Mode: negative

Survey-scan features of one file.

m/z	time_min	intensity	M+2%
369.981	9.67	4.1e0	-
134.989	9.70	1.0e1	-
179.843	9.70	7.1e0	-
135.909	9.70	6.1e0	-
134.897	9.71	1.2e1	-
124.890	9.71	7.1e0	-
122.897	9.71	6.1e0	-
129.864	9.72	6.1e0	-
162.841	9.72	5.1e1	-
100.931	9.72	2.2e1	-
314.726	9.72	6.1e0	-
138.875	9.73	1.3e1	-
168.988	9.73	9.5e0	-
318.737	9.73	7.1e0	-
114.928	9.74	8.1e0	-
159.871	9.75	1.4e1	-
180.862	9.76	1.2e1	-
138.869	9.76	1.1e1	-
145.929	9.76	1.1e1	-
153.874	9.76	9.1e0	-
199.807	9.77	3.5e1	-
134.888	9.78	1.8e1	-
141.870	9.78	1.5e1	-
207.838	9.78	8.8e0	-
151.875	9.78	7.1e0	-
125.929	9.78	5.1e0	-
137.010	9.78	3.4e1	-
183.011	9.78	1.3e1	-
152.899	9.78	5.1e0	-
125.874	9.80	4.2e1	-
168.990	9.80	1.0e1	-
265.181	9.80	5.1e0	-
297.739	9.81	5.1e0	-
170.833	9.82	5.6e1	-
174.831	9.82	2.8e1	-
162.982	9.82	9.1e0	-
122.899	9.82	8.2e0	-
218.872	9.82	6.1e0	-
218.986	9.82	6.1e0	-
137.008	9.83	3.5e1	-
